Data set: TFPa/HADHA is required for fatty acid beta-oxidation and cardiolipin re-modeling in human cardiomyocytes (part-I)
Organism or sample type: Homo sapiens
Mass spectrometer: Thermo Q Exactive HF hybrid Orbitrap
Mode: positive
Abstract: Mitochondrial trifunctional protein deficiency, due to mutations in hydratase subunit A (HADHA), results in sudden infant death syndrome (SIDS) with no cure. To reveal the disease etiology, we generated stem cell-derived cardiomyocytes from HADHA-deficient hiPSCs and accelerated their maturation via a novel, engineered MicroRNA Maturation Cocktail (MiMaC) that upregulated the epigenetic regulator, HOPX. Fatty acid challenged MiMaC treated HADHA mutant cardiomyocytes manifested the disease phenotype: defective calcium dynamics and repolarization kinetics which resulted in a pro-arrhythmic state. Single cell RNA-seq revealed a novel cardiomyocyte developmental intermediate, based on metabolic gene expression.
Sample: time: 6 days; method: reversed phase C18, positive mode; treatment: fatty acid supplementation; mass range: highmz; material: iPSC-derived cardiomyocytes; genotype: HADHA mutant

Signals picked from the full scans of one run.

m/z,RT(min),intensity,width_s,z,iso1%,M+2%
1510.0733,6.16,1.9e5,2,1,88,-
1417.8065,6.16,1.2e5,2,1,94,61
1519.0780,6.16,1.0e5,1,-,-,-
1587.1340,6.16,8.1e4,3,-,-,-
1384.1429,6.16,7.2e4,2,1,94,-
1589.1602,6.16,6.9e4,4,-,-,-
1605.1647,6.16,5.5e4,2,-,-,-
1412.1756,6.16,5.0e4,2,1,80,-
1391.7882,6.17,4.4e4,2,1,54,-
1563.6240,6.17,4.0e4,3,-,-,-
1428.1729,6.17,4.0e4,2,1,90,-
1382.9233,6.17,3.2e4,2,-,-,-
1566.6237,6.17,4.5e4,1,-,-,-
1344.1676,6.18,9.3e4,4,1,110,51
1946.3961,6.18,7.8e4,3,1,115,-
1949.9001,6.18,5.8e4,3,-,-,-
1556.5874,6.18,5.1e4,2,-,-,-
1532.6087,6.18,4.5e4,2,-,-,-
1529.6073,6.19,3.8e5,4,2,276,-
1319.8569,6.19,3.5e5,4,1,62,31
1558.0656,6.19,3.4e5,3,1,102,-
1566.0726,6.19,2.9e5,6,1,92,-
1334.0832,6.19,2.9e5,3,1,97,45
1590.1751,6.19,2.5e5,5,1,116,59
1354.8954,6.19,2.3e5,3,1,95,48
1918.8951,6.19,2.2e5,5,-,-,-
1312.1107,6.19,2.2e5,2,1,72,33
1552.0974,6.19,2.1e5,4,1,97,-
1926.8933,6.19,1.9e5,3,1,91,85
1525.6077,6.19,1.8e5,3,1,144,-
1540.5974,6.19,1.8e5,3,1,136,74
1579.2343,6.19,1.6e5,3,-,-,-
1925.3916,6.19,1.6e5,5,-,-,-
1582.1823,6.19,1.5e5,4,1,155,-
1293.8415,6.19,1.4e5,3,1,70,-
1320.1172,6.19,1.4e5,2,1,87,-
1342.0992,6.19,1.4e5,3,1,104,-
1554.1222,6.19,1.3e5,4,-,-,-
1931.4036,6.19,1.3e5,5,-,-,-
1934.3998,6.19,1.3e5,5,-,-,-
1933.8882,6.19,1.3e5,2,-,-,-
1936.4003,6.19,1.3e5,2,1,85,-
1949.3995,6.19,1.3e5,6,-,-,-
1609.1973,6.19,1.2e5,4,-,-,-
1616.1914,6.19,1.2e5,3,1,74,35
1505.6091,6.19,9.0e4,2,1,64,-
1944.9033,6.19,7.9e4,4,-,-,-
1953.8903,6.19,7.4e4,2,-,-,-
1552.5978,6.19,7.4e4,4,2,281,-
1257.0697,6.19,7.3e4,2,-,-,-
1482.1224,6.19,6.7e4,3,1,84,103
1566.5783,6.19,5.9e4,4,-,-,-
1574.0790,6.19,5.7e4,4,1,122,-
1874.9034,6.19,5.2e4,3,-,-,-
1551.1933,6.20,2.6e5,2,-,-,-
1470.1260,6.20,1.5e5,3,1,77,59
1594.2175,6.21,3.4e5,4,1,94,45
1586.2092,6.21,3.4e5,3,1,122,45
1533.6088,6.21,3.0e5,4,1,90,-
1889.4104,6.21,3.0e5,3,1,40,-
1913.8946,6.21,2.4e5,5,2,122,-
1889.9115,6.21,2.3e5,4,1,113,-
1916.3999,6.21,2.2e5,4,1,125,-
1462.1205,6.21,2.1e5,3,1,101,72
1924.8944,6.21,1.8e5,5,-,-,-
1921.3977,6.21,1.8e5,5,2,129,-
1544.6060,6.21,1.5e5,6,1,81,-
1927.3991,6.21,1.4e5,5,2,122,-
1349.8083,6.21,1.4e5,4,1,84,37
1507.6247,6.21,1.4e5,3,1,67,47
1536.6187,6.21,1.2e5,5,1,147,-
1573.1620,6.21,1.2e5,4,-,-,-
1576.2087,6.21,1.1e5,4,1,90,-
1511.6258,6.21,1.1e5,4,-,-,-
1875.9030,6.21,1.0e5,5,2,137,-
1941.4063,6.21,8.2e4,5,-,-,-
1939.9019,6.21,7.6e4,3,-,-,-
1874.4066,6.21,7.6e4,2,1,67,-
1492.3528,6.21,7.4e4,3,-,-,-
1328.8782,6.21,7.3e4,4,-,-,-
1869.9061,6.21,6.7e4,3,1,87,85
1536.1762,6.21,2.6e5,6,-,-,-
1913.4016,6.21,2.4e5,4,-,-,-
1915.8994,6.21,2.4e5,5,1,98,94
1531.6181,6.21,2.1e5,4,2,271,-
1514.6134,6.21,2.1e5,4,1,93,-
1920.9003,6.21,1.8e5,5,-,-,-
1554.2370,6.21,1.7e5,2,1,50,-
1555.6049,6.21,9.9e4,5,-,-,-
1549.5969,6.21,7.4e4,4,-,-,-
1539.6246,6.22,1.0e5,6,-,-,-
1918.3937,6.23,2.5e5,5,1,76,74
1912.9025,6.23,2.4e5,6,-,-,-
1915.3946,6.23,2.1e5,5,-,-,-
1925.8971,6.23,2.0e5,5,-,-,-
1919.8965,6.23,2.0e5,5,-,-,-
1577.2547,6.23,1.7e5,2,1,110,-
1928.3982,6.23,1.7e5,6,1,62,89
1585.2688,6.23,1.6e5,3,-,-,-
1926.3981,6.23,1.6e5,5,-,-,-
1535.6229,6.23,1.5e5,5,-,-,-
1922.8958,6.23,1.4e5,5,2,136,-
1933.9097,6.23,1.2e5,4,1,108,80
1931.9013,6.23,1.2e5,6,-,-,-
1599.2387,6.23,1.1e5,3,1,107,58
1935.4168,6.23,1.0e5,4,-,-,-
1608.2335,6.23,7.2e4,2,-,-,-
1607.2521,6.23,7.1e4,3,-,-,-
1552.6290,6.23,6.8e4,3,-,-,-
1964.8766,6.23,4.6e4,3,-,-,-
1932.3952,6.24,1.3e5,6,1,67,-
1929.9086,6.24,1.2e5,3,2,127,-
1543.6221,6.24,1.1e5,3,-,-,-
1546.6183,6.25,1.2e5,3,1,72,88
1938.3920,6.25,1.2e5,5,1,78,104
1554.1053,6.25,9.5e4,2,1,94,-
1950.4023,6.25,7.6e4,2,1,112,98
1947.9207,6.25,6.4e4,2,-,-,-
1577.1586,6.25,4.4e4,4,-,-,-
1612.2726,6.25,3.1e4,3,-,-,-
1556.1462,6.25,3.6e5,4,1,98,-
1563.1044,6.25,1.6e5,6,-,-,-
1385.8655,6.25,1.4e5,4,1,96,42
1941.9045,6.25,1.2e5,3,1,76,70
1932.8912,6.25,1.2e5,6,-,-,-
1945.4013,6.25,1.0e5,3,1,84,-
1935.3982,6.25,9.6e4,4,-,-,-
1942.4041,6.25,9.4e4,1,1,74,-
1561.6083,6.25,8.7e4,3,-,-,-
1948.3972,6.25,8.6e4,2,-,-,-
1947.8877,6.25,8.4e4,3,1,114,104
1559.6263,6.25,7.9e4,3,1,82,-
1554.6167,6.25,7.5e4,6,2,119,-
1567.6275,6.25,7.2e4,2,1,58,83
1556.6379,6.25,6.8e4,2,-,-,-
1975.3817,6.25,6.2e4,2,-,-,-
1563.6274,6.25,5.9e4,2,1,102,58
1959.3859,6.25,5.8e4,2,1,86,-
1970.8872,6.25,5.6e4,2,1,109,79
1981.8883,6.25,5.4e4,2,1,91,-
1974.8811,6.25,5.4e4,3,-,-,-
1578.6058,6.25,4.9e4,2,2,285,-
1972.3949,6.25,4.7e4,3,1,90,-
1980.3755,6.25,4.4e4,2,-,-,-
1620.2338,6.25,4.1e4,2,1,147,103
1977.8874,6.25,4.1e4,3,-,-,-
1984.3951,6.25,4.1e4,2,-,-,-
1986.8679,6.25,3.6e4,3,-,-,-
1583.5929,6.25,3.6e4,4,2,289,-
1979.3888,6.25,3.4e4,2,2,132,-
1629.2387,6.25,3.2e4,3,-,-,-
1570.1117,6.26,2.8e5,3,1,103,82
1592.0906,6.26,1.8e5,3,1,92,62
1578.1199,6.26,1.5e5,3,1,92,59
1585.0913,6.26,9.9e4,3,1,92,66
1588.1515,6.26,6.8e4,3,-,-,-
1962.9099,6.26,5.7e4,3,-,-,-
1965.4042,6.26,5.3e4,5,1,100,-
1965.9073,6.26,5.3e4,2,-,-,-
1991.8831,6.26,4.9e4,2,1,64,-
1577.1760,6.26,4.4e4,2,-,-,-
1987.8994,6.26,4.4e4,2,1,111,-
1967.8886,6.26,4.4e4,6,2,173,-
1982.3983,6.26,4.0e4,2,2,123,-
1976.9213,6.26,3.7e4,2,-,-,-
1576.6365,6.26,3.7e4,2,1,99,-
1633.2662,6.26,3.5e4,2,1,94,-
1631.0837,6.26,3.1e4,3,-,-,-
1597.5779,6.26,3.1e4,2,-,-,-
1583.1701,6.27,1.3e5,4,-,-,-
1600.0953,6.27,8.7e4,3,1,100,-
1575.6071,6.27,5.6e4,2,-,-,-
1980.8933,6.27,4.7e4,3,1,60,105
1586.6013,6.27,3.6e4,2,2,179,-
1207.0549,6.27,3.4e4,3,1,54,-
1207.9920,6.27,3.4e4,2,1,103,-
1612.1405,6.27,4.1e4,3,-,-,-
1650.0547,6.27,3.4e4,2,1,111,-
1971.4203,6.27,3.1e4,2,-,-,-
1652.0596,6.28,3.9e4,3,-,-,-
1291.8652,6.28,8.5e4,4,1,71,34
1605.1445,6.28,8.3e4,3,1,69,-
1562.1712,6.28,7.7e4,2,-,-,-
1584.1597,6.28,5.7e4,3,-,-,-
1613.1565,6.28,3.3e4,3,-,-,-
1659.0606,6.28,3.2e4,3,-,-,-
1626.1205,6.28,6.0e4,3,1,96,-
1310.8171,6.31,2.3e5,3,1,43,-
1289.8372,6.31,2.4e5,5,1,33,-
1309.8131,6.31,3.2e5,3,-,-,-
1367.7717,6.31,5.3e4,3,-,-,-
1303.7960,6.31,4.0e4,4,1,77,-
1312.8227,6.32,3.4e4,3,-,-,-
1260.0358,6.32,3.5e4,3,-,-,-
1368.7765,6.33,3.7e4,3,1,88,-
1247.8392,6.33,8.6e4,4,1,71,36
1389.1280,6.34,5.6e4,3,1,79,40
1686.0898,6.35,3.5e4,5,-,-,-
1554.1959,6.35,4.3e4,3,-,-,-
1676.0792,6.35,3.4e4,6,1,104,90
1598.6316,6.35,3.1e4,2,-,-,-
1607.1474,6.36,4.8e4,4,-,-,-
1551.1886,6.36,1.7e5,4,1,98,-
1529.2146,6.36,1.5e5,3,1,37,-
1605.1413,6.36,1.5e5,4,-,-,-
1572.1522,6.36,1.4e5,5,1,79,-
1570.1248,6.36,1.2e5,5,-,-,-
1596.1229,6.36,9.4e4,5,1,84,-
1626.1195,6.36,9.2e4,4,-,-,-
1603.1124,6.36,8.9e4,4,-,-,-
1546.1525,6.36,8.6e4,4,1,89,-
1665.1998,6.36,8.2e4,4,-,-,-
1618.1049,6.36,7.2e4,6,1,94,-
1577.1719,6.36,5.9e4,2,-,-,-
1621.1256,6.36,5.0e4,5,1,74,-
1522.1222,6.36,4.5e4,3,-,-,-
1987.9071,6.36,4.3e4,1,-,-,-
1592.6290,6.36,4.3e4,4,1,60,-
1978.4071,6.36,4.0e4,3,-,-,-
1957.9357,6.36,4.0e4,1,-,-,-
1588.6419,6.36,4.0e4,3,1,98,-
1542.1755,6.36,4.0e4,3,1,66,-
1998.9142,6.36,3.9e4,2,-,-,-
1630.1282,6.36,3.8e4,2,-,-,-
1989.4114,6.36,3.7e4,3,1,98,-
1586.6418,6.36,3.7e4,4,2,139,-
1588.2650,6.36,3.7e4,2,1,121,-
1643.0994,6.36,3.6e4,6,-,-,-
1687.0884,6.36,3.5e4,4,-,-,-
1615.6201,6.36,3.3e4,3,-,-,-
1999.4121,6.36,3.1e4,4,-,-,-
1575.6360,6.36,5.0e4,4,-,-,-
1569.6486,6.36,4.7e4,3,-,-,-
1962.4225,6.36,3.7e4,3,-,-,-
1560.6514,6.36,3.7e4,2,-,-,-
1989.4313,6.36,3.6e4,2,1,102,-
1951.4317,6.36,3.3e4,2,-,-,-
1668.1024,6.36,3.3e4,2,1,73,-
1959.9276,6.36,4.0e4,3,-,-,-
1995.9128,6.37,3.8e4,3,2,135,-
1600.6127,6.37,3.2e4,3,1,75,92
1524.1748,6.37,1.5e5,3,1,96,-
1620.2268,6.37,1.5e5,3,1,97,50
1664.1946,6.37,8.2e4,4,-,-,-
1974.4130,6.37,4.8e4,4,1,86,97
1987.9091,6.37,4.4e4,2,1,105,-
1944.4230,6.37,4.4e4,3,2,135,-
1991.9023,6.37,4.0e4,3,1,92,99
1630.0991,6.37,3.7e4,2,-,-,-
1597.6481,6.37,3.3e4,4,1,99,-
1999.4307,6.37,3.1e4,2,-,-,-
1578.1178,6.37,3.7e5,4,1,98,57
1560.1753,6.37,3.7e5,3,1,97,55
1510.1508,6.37,3.6e5,3,1,37,12
1600.0975,6.37,2.4e5,4,1,103,61
1582.1563,6.37,2.3e5,3,1,100,60
1616.1976,6.37,2.3e5,3,1,98,49
1526.1633,6.37,2.3e5,3,1,81,-
1594.2109,6.37,1.8e5,3,1,110,46
1548.1468,6.37,1.8e5,4,1,86,-
1642.2152,6.37,1.6e5,3,1,111,55
1528.1908,6.37,1.6e5,2,-,-,-
1502.1940,6.37,1.5e5,2,1,88,44
1604.1351,6.37,1.5e5,4,-,-,-
1638.1865,6.37,1.1e5,3,1,100,52
1571.1268,6.37,1.0e5,5,-,-,-
1533.1373,6.37,1.0e5,4,-,-,-
1606.1473,6.37,1.0e5,4,-,-,-
1592.0981,6.37,9.1e4,5,1,90,99
1627.1236,6.37,9.0e4,4,1,89,47
1563.6272,6.37,7.3e4,3,1,71,-
1578.6270,6.37,7.2e4,3,1,78,69
1620.1219,6.37,7.0e4,5,-,-,-
1952.9169,6.37,6.7e4,3,-,-,-
1576.6249,6.37,6.4e4,4,-,-,-
1954.9205,6.37,6.3e4,3,1,99,86
1557.6466,6.37,6.0e4,3,1,48,44
1965.9162,6.37,5.6e4,3,1,100,91
1942.9181,6.37,5.6e4,3,1,95,106
1500.1407,6.37,5.5e4,3,1,94,-
1587.6262,6.37,5.4e4,4,1,75,-
1953.4167,6.37,5.3e4,3,1,116,98
1566.6269,6.37,5.2e4,4,1,145,97
1966.4168,6.37,5.2e4,3,1,107,106
1933.9283,6.37,4.9e4,3,1,74,75
1661.0699,6.37,4.7e4,4,1,74,-
1960.9092,6.37,4.5e4,4,1,109,-
1979.4090,6.37,4.5e4,3,1,115,74
1551.6409,6.37,4.5e4,3,1,115,107
1888.3628,6.37,4.4e4,3,1,105,78
1666.2038,6.37,4.4e4,3,-,-,-
1685.0837,6.37,4.3e4,5,-,-,-
1963.4154,6.37,4.3e4,3,2,144,-
1590.6225,6.37,4.3e4,3,1,116,-
1609.1450,6.37,4.2e4,2,1,58,-
1573.6353,6.37,4.1e4,2,-,-,-
1544.6398,6.37,4.1e4,3,-,-,-
1570.6514,6.37,4.1e4,3,1,70,-
1523.1326,6.37,3.7e4,5,-,-,-
1992.4159,6.37,3.7e4,3,1,104,-
1561.6282,6.37,3.6e4,4,1,125,-
1644.1071,6.37,3.5e4,5,-,-,-
1539.1583,6.37,3.4e4,5,-,-,-
1990.4050,6.37,3.2e4,3,2,146,-
1568.1326,6.38,6.0e4,3,-,-,-
1588.0994,6.38,4.7e4,4,-,-,-
1984.9109,6.38,3.9e4,3,1,125,108
1910.3325,6.38,3.8e4,3,1,101,-
1941.4134,6.38,3.6e4,3,2,133,-
1929.4176,6.38,3.3e4,3,2,119,-
1555.6311,6.38,5.4e4,3,1,144,-
1573.1163,6.39,7.1e4,2,-,-,-
1965.4203,6.39,4.2e4,3,-,-,-
1973.8917,6.39,4.1e4,2,-,-,-
1543.1235,6.39,4.0e4,3,2,147,-
1631.0864,6.39,3.7e4,3,-,-,-
1981.4180,6.39,3.5e4,3,-,-,-
1603.6192,6.39,3.2e4,4,-,-,-
1554.6261,6.39,7.8e4,3,2,139,-
1567.1209,6.39,7.1e4,4,-,-,-
1545.1297,6.39,6.0e4,4,-,-,-
1320.1387,6.39,5.1e4,3,1,51,-
1952.4115,6.39,4.1e4,1,-,-,-
1565.6268,6.39,6.6e4,4,2,125,-
1589.6170,6.39,5.3e4,3,2,111,-
1931.9216,6.39,4.9e4,3,-,-,-
1943.4235,6.39,4.8e4,3,-,-,-
1574.6230,6.39,4.6e4,4,-,-,-
1977.4059,6.39,4.6e4,2,-,-,-
1564.1314,6.39,4.6e4,1,-,-,-
1228.0147,6.39,4.4e4,3,-,-,-
1541.6225,6.39,3.7e4,3,1,69,-
1962.3989,6.39,3.5e4,3,-,-,-
1614.5902,6.39,3.2e4,2,-,-,-
1991.4119,6.39,3.2e4,4,-,-,-
1552.0940,6.39,2.8e5,3,1,98,58
1953.9183,6.39,5.3e4,3,-,-,-
1589.0957,6.39,5.0e4,2,1,117,69
1577.6201,6.39,4.3e4,3,-,-,-
1636.0641,6.39,3.2e4,3,1,100,55
1574.0759,6.40,2.2e5,3,1,105,60
1361.8649,6.40,2.2e5,3,-,-,-
1319.1356,6.40,5.9e4,3,-,-,-
1658.0593,6.40,5.6e4,4,1,110,107
1632.0375,6.40,5.1e4,4,1,106,80
1339.8834,6.40,3.2e4,4,-,-,-
1673.0595,6.40,3.1e4,4,-,-,-
1654.0519,6.40,3.1e4,3,1,62,-
1550.6233,6.40,3.3e4,4,-,-,-
1990.8715,6.40,3.1e4,1,-,-,-
1362.8685,6.41,1.6e5,4,1,51,15
1529.1998,6.41,3.5e4,1,-,-,-
1335.8519,6.41,8.7e4,3,1,86,-
1229.0180,6.41,3.6e4,4,-,-,-
1459.1298,6.43,4.1e4,5,-,-,-
1481.1111,6.43,3.9e4,5,-,-,-
1524.0619,6.43,4.1e4,2,1,85,-
1474.0597,6.47,5.4e4,3,1,94,37
1430.0969,6.47,4.4e4,3,-,-,-
1452.0790,6.47,4.4e4,3,1,86,50
1560.0336,6.47,3.5e4,3,-,-,-
1408.1153,6.47,5.0e4,3,1,88,42
1546.1213,6.47,4.5e4,3,1,91,-
1542.0867,6.47,4.3e4,3,1,95,58
1525.1423,6.47,3.5e4,3,-,-,-
1520.1050,6.47,3.2e4,3,1,93,-
1568.1031,6.47,5.4e4,3,1,95,-
1480.1049,6.47,6.2e4,5,-,-,-
1431.0991,6.47,4.0e4,3,-,-,-
1558.0325,6.48,4.0e4,3,1,94,-
1456.1126,6.48,1.4e5,4,-,-,-
1500.0746,6.48,1.4e5,3,1,85,46
1478.0930,6.48,1.2e5,3,1,88,-
1458.1234,6.48,7.1e4,5,-,-,-
1585.0509,6.49,4.5e4,2,1,82,-
1373.8689,6.49,9.6e4,3,1,78,-
1457.1162,6.49,1.2e5,4,-,-,-
1528.0870,6.49,9.2e4,3,1,44,-
1584.0447,6.49,3.9e4,2,-,-,-
1210.8615,6.50,3.9e4,1,-,-,-
1526.0892,6.50,2.2e5,3,1,96,-
1522.1545,6.50,4.5e4,2,2,106,-
1543.6562,6.50,3.7e4,1,1,94,-
1347.8524,6.50,2.8e5,3,1,80,34
1504.1059,6.50,2.6e5,3,1,100,54
1434.1305,6.50,1.5e5,4,1,92,-
1546.1540,6.50,7.6e4,1,2,95,-
1594.1125,6.50,6.8e4,2,1,85,-
1545.6714,6.50,5.8e4,3,1,124,-
1556.6671,6.50,5.4e4,2,2,132,-
1655.1283,6.50,4.5e4,2,1,85,78
1532.6651,6.50,4.0e4,1,2,149,-
1480.2056,6.50,3.8e4,1,1,100,-
1548.1813,6.50,3.5e4,1,2,112,-
1911.9524,6.50,3.2e4,1,-,-,-
1663.3521,6.51,1.9e5,3,1,119,-
1582.1968,6.51,1.1e5,2,-,-,-
1524.6842,6.51,9.9e4,3,-,-,-
1568.6786,6.51,5.0e4,1,-,-,-
1269.9009,6.51,4.8e4,1,2,97,-
